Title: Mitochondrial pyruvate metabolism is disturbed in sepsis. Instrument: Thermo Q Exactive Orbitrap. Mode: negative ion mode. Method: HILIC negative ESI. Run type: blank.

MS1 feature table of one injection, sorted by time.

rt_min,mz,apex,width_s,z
26.06,322.201,7.4e5,73,-
26.07,355.230,1.5e6,17,-
26.07,296.205,3.5e5,26,-
26.07,397.233,3.2e5,26,-
26.08,173.909,6.7e5,96,-
26.09,335.252,6.8e5,17,-
26.09,299.196,3.1e5,27,-
26.10,314.232,7.9e5,49,-
26.10,427.353,5.8e5,17,-
26.10,327.264,4.5e5,21,-
26.10,172.909,4.2e5,98,-
26.10,353.315,3.8e5,13,-
26.11,354.226,8.0e6,19,-
26.11,283.103,2.4e6,240,-
26.11,176.909,9.9e5,113,-
26.11,187.134,8.0e5,16,-
26.11,207.139,6.0e5,13,-
26.11,237.136,5.5e5,32,-
26.11,485.196,3.9e5,10,-
26.11,330.183,3.6e5,13,-
26.11,223.121,3.3e5,25,-
26.11,137.061,3.3e5,3,-
26.11,100.926,3.2e5,37,-
26.13,432.322,3.3e5,48,-
26.14,401.337,3.2e5,27,-
26.14,386.309,8.6e5,32,-
26.14,257.194,3.7e5,21,-
26.14,323.196,3.3e5,12,-
26.15,167.144,7.2e5,13,-
26.15,309.181,3.1e5,8,-
26.16,346.258,3.6e5,18,-
26.17,341.214,1.2e6,59,-
26.17,313.164,3.9e5,11,-
26.18,164.895,3.9e5,58,-
26.18,185.118,3.5e5,12,-
26.19,385.305,3.6e6,31,-
26.19,354.263,3.1e5,10,-
26.20,211.134,9.8e6,16,1
26.20,365.243,2.1e6,21,1
26.20,327.199,5.1e5,30,-
26.20,225.132,4.6e5,22,-
26.21,279.207,1.5e6,25,-
26.21,395.254,1.2e6,14,1
26.21,368.315,6.3e5,18,-
26.22,194.155,8.2e5,22,-
26.22,296.131,5.2e5,20,-
26.23,469.364,4.2e5,43,-
26.24,155.108,1.9e6,21,-
26.24,384.257,1.1e6,19,-
26.25,143.127,4.9e5,15,-
26.26,359.209,4.6e5,19,-
26.26,303.228,3.4e5,17,-
26.27,225.160,3.4e5,12,-
26.27,220.146,3.3e5,9,-
26.27,280.210,3.2e5,5,-
26.28,383.253,4.9e6,19,-
26.28,236.105,9.2e5,12,-
26.28,384.201,4.6e5,17,-
26.29,293.175,1.1e7,13,1
26.29,326.232,8.0e6,19,1
26.29,266.212,4.4e6,18,-
26.29,224.129,3.2e6,25,-
26.29,323.232,3.2e6,21,1
26.29,140.108,2.7e6,20,-
26.29,250.180,1.2e6,41,-
26.29,355.222,9.1e5,40,-
26.29,315.191,7.2e5,22,-
26.29,335.232,5.9e5,51,-
26.30,221.154,6.5e5,13,-
26.30,264.160,6.1e5,81,-
26.30,351.227,5.5e5,52,-
26.30,511.375,3.8e5,25,-
26.31,326.196,2.2e6,133,-
26.32,250.144,1.2e6,37,-
26.32,309.169,3.8e5,12,-
26.33,182.155,3.2e5,36,-
26.34,227.176,1.7e6,15,-
26.34,416.021,1.5e6,15,-
26.34,101.061,9.0e5,29,-
26.34,181.171,4.3e5,9,-
26.34,224.075,3.2e5,16,-
26.35,255.179,5.6e5,33,-
26.35,334.201,4.8e5,136,-
26.35,251.176,4.3e5,20,-
26.35,167.108,3.1e5,17,-
26.36,236.129,3.8e6,22,1
26.36,137.061,3.1e5,17,-
26.37,298.220,3.7e5,22,-
26.37,210.186,3.7e5,7,-
26.37,183.186,1.7e6,13,-
26.37,309.253,3.8e5,12,-
26.39,381.238,6.2e5,101,-
26.40,174.113,7.9e5,150,-
26.40,393.347,3.4e5,29,-
26.41,363.227,1.0e6,23,-
26.41,239.165,5.5e5,22,-
26.41,403.236,4.3e5,12,-
26.41,324.180,3.9e5,20,-
26.42,296.222,6.0e5,21,-
26.42,365.279,4.0e5,29,-
26.43,183.102,3.2e5,7,-
26.44,239.128,3.6e6,10,1
26.44,306.170,2.0e6,18,1
26.44,235.082,3.1e5,12,-
26.45,311.233,1.5e6,30,-
26.45,325.248,5.1e5,62,-
26.45,382.222,4.8e5,169,-
26.45,399.249,4.3e5,73,-
26.45,421.269,3.5e5,10,-
26.46,377.243,4.0e5,16,-
26.47,240.196,6.0e5,19,-
26.47,254.212,5.5e5,21,-
26.47,223.133,3.3e5,9,-
26.47,357.209,3.1e5,14,-
26.48,343.258,6.0e6,25,1
26.48,371.253,5.9e6,20,1
26.48,538.386,4.0e5,8,-
26.48,131.071,3.7e5,13,-
26.48,169.051,3.6e5,22,-
26.48,102.028,3.1e5,23,-
26.49,347.209,5.2e5,16,-
26.50,428.284,9.6e5,15,-
26.50,195.139,8.3e5,15,-
26.50,407.254,5.5e5,15,-
26.50,413.264,5.0e5,110,-
26.50,387.248,3.4e5,17,-
26.50,425.264,3.2e5,21,-
26.51,496.339,4.9e5,14,-
26.51,300.236,3.2e5,7,-
26.51,212.069,3.1e5,64,-
26.52,251.152,4.5e5,15,-
26.52,395.327,4.2e5,11,-
26.52,213.074,3.1e5,3,-
26.53,216.160,1.5e6,13,-
26.53,253.168,8.9e5,15,-
26.53,293.222,4.2e5,15,-
26.53,284.241,3.4e5,18,-
26.53,194.082,3.4e5,10,-
26.53,137.061,3.3e5,11,-
26.54,509.360,2.3e6,17,1
26.54,320.180,1.3e6,21,-
26.54,370.222,1.2e6,31,-
26.54,368.152,1.1e6,36,-
26.54,238.181,8.8e5,30,-
26.54,313.248,6.5e5,26,-
26.54,388.316,5.8e5,13,-
26.54,412.269,5.0e5,32,-
26.54,305.162,4.7e5,14,-
26.54,391.259,4.1e5,15,-
26.54,367.222,3.8e5,59,-
26.54,353.315,3.7e5,4,-
26.55,427.281,4.1e6,18,-
26.55,413.337,1.1e6,37,-
26.55,347.232,5.5e5,34,-
26.55,259.181,5.1e5,15,-
26.55,350.195,4.5e5,99,-
26.56,380.254,9.3e5,15,-
26.56,359.289,5.0e5,11,-
26.57,158.127,1.1e6,14,-
26.57,236.165,9.2e5,58,-
26.57,370.167,4.6e5,14,-
26.57,309.181,3.6e5,22,-
26.57,279.178,3.5e5,11,-
26.57,449.265,3.5e5,19,-
26.57,455.275,3.4e5,15,-
26.57,380.206,3.3e5,55,-
26.58,116.929,9.2e6,157,-
26.58,199.145,6.7e6,15,1
26.58,318.182,4.3e6,22,1
26.58,113.022,2.8e6,50,-
26.58,379.331,8.1e5,12,-
26.58,238.217,6.2e5,13,-
26.58,453.369,6.0e5,33,-
26.58,157.012,4.1e5,25,-
26.58,396.311,4.0e5,32,-
26.58,435.286,3.8e5,19,-
26.59,269.186,5.2e6,15,1
26.59,439.353,9.3e5,43,-
26.59,241.192,7.4e5,19,-
26.59,702.517,6.3e5,13,-
26.59,435.247,5.5e5,13,-
26.59,321.253,5.4e5,22,-
26.59,631.481,5.3e5,9,-
26.59,414.369,4.1e5,34,-
26.59,99.006,8.4e5,33,-
26.59,246.980,6.4e5,15,-
26.59,283.202,4.6e5,30,-
26.59,232.170,4.1e5,10,-
26.60,328.222,1.1e6,16,-
26.60,329.207,9.5e5,18,-
26.60,133.924,5.8e5,44,-
26.60,319.214,5.2e5,28,-
26.60,298.162,4.7e5,6,-
26.60,390.149,4.1e5,9,-
26.60,117.925,3.7e5,30,-
26.60,241.155,3.4e5,37,-
26.60,134.025,3.4e5,10,-
26.61,223.020,1.1e7,16,1
26.61,276.159,8.6e6,13,1
26.61,305.022,5.3e6,11,1
26.61,328.211,4.2e6,33,1
26.61,263.012,2.2e6,13,-
26.61,308.146,1.7e6,30,-
26.61,316.248,1.6e6,15,-
26.61,345.014,1.4e6,10,-
26.61,181.009,1.4e6,25,-
26.61,209.004,1.2e6,15,-
26.61,282.198,7.6e5,19,-
26.61,291.006,7.2e5,11,-
26.61,480.217,6.6e5,17,-
26.61,277.027,6.4e5,11,-
26.61,209.137,4.2e5,22,-
26.61,102.932,4.2e5,68,-
26.62,127.001,5.8e6,29,-
26.62,169.048,2.6e6,33,-
26.62,387.024,1.3e6,9,-
26.62,325.200,9.5e5,16,-
26.62,256.227,8.2e5,14,-
26.62,251.051,7.1e5,15,-
26.62,183.027,5.3e5,45,-
26.62,303.004,4.9e5,10,-
26.62,241.163,3.5e5,20,-
26.63,169.012,6.7e5,48,-
26.63,316.167,6.6e5,18,-
26.63,393.274,5.9e5,23,-
26.63,100.926,4.4e5,84,-
26.63,235.017,4.2e5,11,-
26.63,430.268,4.0e5,7,-
26.63,469.029,3.1e5,3,-
26.64,320.221,9.8e5,36,-
26.64,356.242,7.6e5,33,-
26.64,185.043,7.4e5,43,-
26.64,636.459,5.9e5,14,-
26.64,285.189,3.1e5,10,-
26.65,281.194,8.4e6,22,-
26.65,208.134,2.8e6,28,-
26.65,256.191,2.4e6,17,1
26.65,280.183,3.2e5,8,-
26.66,227.165,1.3e6,17,-
26.66,563.407,4.0e5,9,-
26.66,219.051,4.0e5,222,-
26.66,386.238,3.9e5,9,-
26.66,349.261,3.5e5,7,-
26.66,241.105,3.1e5,5,-
26.67,355.258,4.1e6,46,-
26.67,697.538,2.8e6,12,1
26.67,300.217,2.3e6,23,-
26.67,575.418,1.4e6,19,-
26.67,629.465,1.2e6,12,1
26.67,595.506,5.1e5,14,-
26.67,358.161,4.5e5,9,-
26.67,337.248,4.0e5,10,-
26.67,116.972,3.3e5,12,-
26.67,205.071,3.2e5,8,-
26.67,376.280,3.2e5,4,-
26.68,373.269,1.2e6,23,-
26.68,176.144,4.0e5,9,-
26.68,267.207,3.5e5,11,-
26.68,319.201,3.2e5,10,-
26.69,306.206,5.2e6,13,1
26.69,398.254,5.9e5,45,-
26.69,219.143,4.2e5,373,-
26.70,222.150,1.9e6,26,-
26.70,356.262,8.3e5,28,-
26.70,259.136,5.6e5,17,-
26.71,266.212,4.7e6,19,-
26.72,292.154,3.8e5,23,-
26.73,384.241,6.9e5,13,-
26.73,359.225,5.9e5,37,-
26.73,576.422,4.5e5,20,-
26.73,340.247,4.0e5,15,-
26.74,212.165,1.2e7,19,-
26.74,301.220,4.1e5,14,-
26.75,394.293,6.5e5,17,-
26.75,380.243,5.3e5,75,-
26.76,267.215,9.4e5,17,-
26.76,374.217,4.4e5,22,-
26.77,128.108,2.4e6,24,-
26.77,213.169,1.6e6,18,-
26.77,301.201,3.3e5,7,-
26.78,312.289,1.3e7,19,1
26.78,358.222,2.5e6,44,-
26.78,356.206,2.3e6,19,-
26.78,171.150,3.6e5,13,-
26.79,342.299,4.3e6,23,-
26.79,260.186,8.9e5,23,-
26.79,379.222,5.7e5,27,-
26.79,152.108,3.2e5,11,-
26.80,200.165,1.8e6,26,-
26.80,409.270,1.1e6,15,-
26.80,271.202,5.1e5,18,-
26.80,525.355,4.7e5,26,-
26.80,425.264,4.4e5,125,-
26.80,326.232,8.3e6,26,1
26.80,317.199,1.6e6,17,-
26.80,334.177,7.9e5,20,-
26.80,423.322,6.7e5,21,-
26.80,319.196,5.3e5,17,-
26.80,377.274,4.8e5,14,-
26.80,508.376,3.5e5,13,-
26.81,343.303,9.0e5,17,-
26.81,373.233,4.6e5,58,-
26.81,324.180,4.1e5,17,-
26.81,229.144,3.7e5,13,-
26.81,511.375,3.2e5,6,-
26.81,314.215,3.1e5,14,-
26.82,281.222,1.3e7,20,1
26.82,115.076,1.5e6,18,-
26.82,302.188,8.4e5,17,-
26.82,211.181,3.5e5,15,-
26.82,365.279,3.5e5,9,-
26.83,224.165,6.6e6,15,1
26.83,352.211,5.4e5,115,-
26.84,355.295,4.4e5,38,-
26.84,251.176,3.7e5,14,-
26.84,289.184,3.2e5,22,-
26.85,313.212,1.8e6,25,-
26.85,372.238,1.5e6,20,1
26.85,411.249,3.4e5,15,-
26.86,357.209,4.6e5,20,-
26.86,239.126,4.4e5,11,-
26.86,423.249,3.2e5,7,-
26.87,257.186,4.4e5,24,-
26.87,331.222,3.4e5,18,-
26.87,197.118,3.4e5,14,-
26.88,157.123,9.6e6,19,-
26.89,357.274,1.2e6,22,-
26.89,263.164,3.3e5,10,-
26.89,209.067,3.1e5,14,-
26.90,293.186,1.4e6,13,-
26.90,324.216,1.2e6,50,-
26.90,439.280,4.2e5,106,-
26.90,249.149,3.9e5,9,-
26.90,117.925,3.5e5,7,-
26.90,169.051,3.4e5,23,-
26.90,201.077,3.3e5,15,-
26.90,351.235,3.1e5,7,-
26.91,268.191,1.3e7,24,1
26.91,295.238,1.6e6,42,-
26.91,125.097,1.5e6,22,-
26.91,265.180,1.4e6,15,-
26.91,275.185,1.3e6,22,-
26.91,262.180,9.2e5,30,-
26.91,322.237,3.8e5,18,-
26.91,435.286,3.2e5,8,-
26.91,229.163,3.1e5,22,-
26.91,345.238,3.1e5,7,-
26.92,290.196,1.9e6,17,1
26.92,209.166,4.6e5,67,-
26.92,152.072,3.2e5,9,-
26.94,371.246,4.4e5,13,-
26.94,717.535,3.4e5,9,-
26.95,391.259,3.1e5,4,-
26.97,141.019,4.1e5,13,-
26.98,463.247,4.5e5,11,-
26.98,699.534,3.9e5,13,-
26.99,735.527,2.9e6,10,1
26.99,467.185,1.4e6,14,1
26.99,677.485,1.3e6,11,1
26.99,650.475,1.0e6,10,1
26.99,757.508,9.2e5,10,1
26.99,716.532,8.9e5,10,-
26.99,666.470,5.9e5,13,-
26.99,652.491,5.5e5,11,-
26.99,531.266,4.5e5,11,-
26.99,648.459,4.5e5,11,-
26.99,594.413,3.5e5,11,-
26.99,253.092,3.4e5,10,-
26.99,235.082,3.2e5,3,-
27.00,368.257,1.5e6,11,-
27.00,430.255,6.3e5,11,-
27.00,435.247,3.2e5,10,-
27.01,449.262,4.3e6,13,1
27.01,309.217,4.0e6,17,1
27.01,280.178,4.9e5,13,-
27.01,401.337,4.1e5,16,-
27.02,128.108,2.0e6,15,-
27.02,369.238,1.7e6,26,1
27.02,367.271,1.2e6,13,-
27.02,403.236,5.0e5,15,-
27.03,296.205,6.1e5,25,-
27.03,367.274,5.3e5,11,-
27.04,169.087,9.8e5,18,-
27.04,220.134,8.4e5,24,-
27.04,663.469,3.8e5,12,-
27.05,260.149,3.8e5,129,-
27.05,370.267,3.4e5,10,-
27.05,293.175,3.3e5,3,-
27.06,278.175,3.5e6,15,1
27.06,375.277,1.9e6,21,1
27.06,707.568,7.6e5,11,1
27.06,203.056,3.3e5,9,-
27.07,339.300,8.1e6,20,1
27.07,285.217,6.8e5,36,-
27.07,427.353,3.5e5,11,-
27.07,117.925,3.4e5,26,-
27.08,395.290,2.6e6,36,-
27.08,245.186,2.4e6,17,1
27.08,367.268,7.6e5,14,-
27.08,377.206,3.7e5,9,-
